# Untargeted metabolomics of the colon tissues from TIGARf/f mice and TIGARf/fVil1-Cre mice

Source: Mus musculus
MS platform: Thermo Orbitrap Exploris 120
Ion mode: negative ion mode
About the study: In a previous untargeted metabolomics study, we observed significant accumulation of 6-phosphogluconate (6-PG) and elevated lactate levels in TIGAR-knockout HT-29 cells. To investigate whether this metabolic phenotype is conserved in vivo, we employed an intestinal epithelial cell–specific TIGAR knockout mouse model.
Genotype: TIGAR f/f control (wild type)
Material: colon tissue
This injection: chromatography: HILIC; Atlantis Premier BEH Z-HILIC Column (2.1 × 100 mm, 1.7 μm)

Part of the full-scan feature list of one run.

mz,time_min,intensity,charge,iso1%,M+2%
88.040,0.02,3.4e5,-,-,-
141.017,0.07,1.7e6,-,-,-
83.025,0.07,3.6e5,-,-,-
116.929,0.12,4.1e5,-,-,-
143.991,0.12,3.8e5,-,-,-
88.040,0.15,4.0e5,-,-,-
143.991,0.16,3.6e5,-,-,-
141.017,0.16,1.8e6,-,-,-
126.905,0.19,3.7e5,-,-,-
141.017,0.20,1.8e6,-,-,-
143.991,0.23,3.7e5,-,-,-
168.989,0.24,2.1e6,-,-,-
112.052,0.25,5.8e5,-,-,-
116.929,0.28,4.3e5,-,-,-
112.052,0.28,5.6e5,-,-,-
143.991,0.28,3.7e5,-,-,-
88.040,0.28,3.5e5,-,-,-
83.025,0.30,3.4e5,-,-,-
88.040,0.31,3.4e5,-,-,-
141.017,0.32,1.8e6,-,-,-
915.599,0.33,2.7e6,1,61,21
395.243,0.33,2.1e6,1,26,-
564.344,0.33,1.7e6,1,35,-
773.588,0.33,1.3e6,1,61,17
555.384,0.33,1.0e6,-,-,-
89.024,0.33,7.2e5,-,-,-
677.434,0.33,7.0e5,1,48,-
112.052,0.33,6.7e5,-,-,-
969.609,0.33,5.0e5,-,-,-
72.825,0.33,4.5e5,-,-,-
585.329,0.34,1.7e6,1,38,-
165.041,0.34,1.2e6,-,-,-
605.376,0.34,9.8e5,1,41,-
595.153,0.34,9.7e5,-,-,-
723.178,0.34,8.6e5,-,-,-
409.311,0.34,8.1e5,-,-,-
149.010,0.34,6.9e5,-,-,-
994.589,0.34,5.9e5,1,72,-
787.191,0.34,5.4e5,-,-,-
225.025,0.34,5.3e5,-,-,-
577.233,0.34,3.8e5,-,-,-
558.260,0.34,3.6e6,1,33,-
555.286,0.34,2.6e6,-,-,-
534.262,0.34,3.0e6,-,-,-
445.368,0.34,2.4e6,1,27,-
417.337,0.34,1.8e6,1,30,-
431.353,0.34,1.8e6,1,28,-
439.306,0.34,1.7e6,-,-,-
413.290,0.34,1.6e6,-,-,-
417.322,0.34,1.5e6,-,-,-
659.166,0.34,1.2e6,-,-,-
433.140,0.34,1.1e6,-,-,-
573.208,0.34,1.1e6,-,-,-
518.267,0.34,9.7e5,-,-,-
526.281,0.34,7.8e5,-,-,-
580.339,0.34,7.7e5,1,23,-
118.321,0.34,7.5e5,-,-,-
373.045,0.34,7.1e5,-,-,-
458.259,0.34,6.2e5,-,-,-
409.278,0.34,6.2e5,-,-,-
718.417,0.34,6.1e5,-,-,-
313.079,0.34,4.7e5,-,-,-
947.505,0.34,4.1e5,-,-,-
447.348,0.35,3.1e6,1,32,-
437.291,0.35,2.9e6,1,34,55
415.306,0.35,2.1e6,-,-,-
327.146,0.35,2.0e6,-,-,-
433.214,0.35,1.8e6,-,-,-
389.290,0.35,1.8e6,-,-,-
513.322,0.35,1.7e6,1,40,-
443.316,0.35,1.5e6,-,-,-
91.022,0.35,1.5e6,-,-,-
434.266,0.35,1.5e6,-,-,-
116.929,0.35,1.4e6,-,-,-
265.127,0.35,1.4e6,-,-,-
462.205,0.35,1.4e6,-,-,-
96.168,0.35,1.4e6,-,-,-
425.306,0.35,1.3e6,-,-,-
433.332,0.35,1.1e6,-,-,-
457.250,0.35,1.1e6,-,-,-
947.572,0.35,1.1e6,-,-,-
723.593,0.35,1.0e6,-,-,-
388.155,0.35,8.1e5,-,-,-
478.199,0.35,7.7e5,-,-,-
421.226,0.35,7.2e5,-,-,-
96.279,0.35,6.4e5,-,-,-
840.489,0.35,6.3e5,-,-,-
471.267,0.35,5.7e5,-,-,-
461.290,0.35,5.6e5,-,-,-
505.272,0.35,5.5e5,-,-,-
381.246,0.35,5.3e5,-,-,-
252.119,0.35,4.7e5,-,-,-
427.285,0.35,4.4e5,-,-,-
93.501,0.35,3.9e5,-,-,-
501.358,0.35,3.5e6,1,28,-
791.487,0.35,3.0e6,1,47,-
459.230,0.35,2.4e6,-,-,-
771.518,0.35,1.8e6,-,-,-
413.267,0.35,1.7e6,-,-,-
463.288,0.35,1.5e6,-,-,-
301.111,0.35,1.3e6,-,-,-
365.342,0.35,1.2e6,-,-,-
90.834,0.35,8.7e5,-,-,-
537.262,0.35,8.4e5,-,-,-
527.305,0.35,7.5e5,-,-,-
457.296,0.35,5.9e5,-,-,-
533.385,0.36,3.2e6,1,34,-
795.519,0.36,3.0e6,1,52,-
335.296,0.36,3.0e6,-,-,-
235.170,0.36,2.9e6,-,-,-
815.487,0.36,2.0e6,1,52,-
250.145,0.36,1.7e6,-,-,-
463.379,0.36,1.0e6,-,-,-
355.264,0.36,3.4e6,-,-,-
475.261,0.36,2.7e6,-,-,-
531.369,0.36,2.6e6,-,-,-
293.179,0.36,2.4e6,-,-,-
656.500,0.36,2.0e6,-,-,-
445.332,0.36,1.7e6,-,-,-
441.301,0.36,1.7e6,-,-,-
503.374,0.36,1.6e6,-,-,-
477.358,0.36,1.5e6,-,-,-
797.533,0.36,1.4e6,-,-,-
363.326,0.36,1.4e6,-,-,-
361.311,0.36,1.2e6,-,-,-
493.309,0.36,1.0e6,-,-,-
360.057,0.37,2.8e6,-,-,-
739.588,0.37,2.4e6,1,50,-
229.196,0.37,1.7e6,-,-,-
224.028,0.37,1.6e6,-,-,-
475.342,0.37,1.6e6,-,-,-
678.484,0.37,1.3e6,-,-,-
459.311,0.37,1.2e6,-,-,-
482.287,0.37,2.2e6,-,-,-
239.060,0.37,1.9e6,-,-,-
773.532,0.37,1.3e6,-,-,-
459.347,0.38,3.4e6,-,-,-
385.235,0.38,3.1e6,-,-,-
211.134,0.38,2.4e6,-,-,-
479.283,0.38,1.7e6,-,-,-
381.337,0.38,1.7e6,-,-,-
296.267,0.38,1.3e6,-,-,-
251.165,0.38,1.3e6,-,-,-
191.180,0.38,1.3e6,-,-,-
409.235,0.38,1.2e6,-,-,-
341.269,0.38,3.0e6,-,-,-
607.471,0.38,2.3e6,-,-,-
745.502,0.38,2.1e6,-,-,-
387.251,0.38,1.8e6,-,-,-
293.249,0.38,1.7e6,-,-,-
70.312,0.38,1.5e6,-,-,-
234.162,0.38,1.4e6,-,-,-
233.118,0.38,1.1e6,-,-,-
285.259,0.39,2.6e6,-,-,-
606.911,0.39,2.0e6,-,-,-
605.455,0.39,1.7e6,-,-,-
583.471,0.39,1.6e6,-,-,-
75.809,0.39,1.4e6,-,-,-
736.519,0.39,1.4e6,-,-,-
843.594,0.39,1.6e6,-,-,-
559.472,0.39,2.3e6,-,-,-
268.236,0.39,2.2e6,-,-,-
838.560,0.39,1.5e6,-,-,-
549.379,0.39,1.4e6,-,-,-
533.348,0.39,1.2e6,-,-,-
864.576,0.40,2.7e6,-,-,-
557.456,0.40,2.2e6,-,-,-
746.512,0.40,2.1e6,-,-,-
435.288,0.40,2.1e6,-,-,-
815.563,0.40,1.3e6,-,-,-
70.312,0.40,1.1e6,-,-,-
165.041,0.40,3.3e6,-,-,-
615.390,0.40,2.5e6,1,51,-
149.061,0.40,2.4e6,-,-,-
347.259,0.40,2.2e6,-,-,-
434.237,0.40,1.4e6,-,-,-
325.275,0.40,1.3e6,-,-,-
388.252,0.41,3.4e6,-,-,-
239.202,0.41,2.7e6,-,-,-
463.283,0.41,2.0e6,-,-,-
265.217,0.41,1.3e6,-,-,-
483.312,0.41,1.2e6,-,-,-
237.186,0.41,3.3e6,-,-,-
337.236,0.41,3.2e6,-,-,-
249.186,0.41,2.2e6,-,-,-
323.259,0.41,2.2e6,-,-,-
748.525,0.41,1.9e6,-,-,-
764.523,0.41,1.4e6,-,-,-
257.228,0.41,9.8e5,-,-,-
242.221,0.42,2.9e6,-,-,-
407.256,0.42,2.5e6,1,39,-
461.363,0.42,1.8e6,-,-,-
135.045,0.42,1.8e6,-,-,-
471.348,0.42,1.3e6,-,-,-
373.238,0.42,1.3e6,-,-,-
348.262,0.42,9.0e5,-,-,-
460.351,0.42,7.3e5,-,-,-
144.046,0.42,2.9e6,-,-,-
842.591,0.42,2.6e6,-,-,-
788.544,0.42,1.3e6,-,-,-
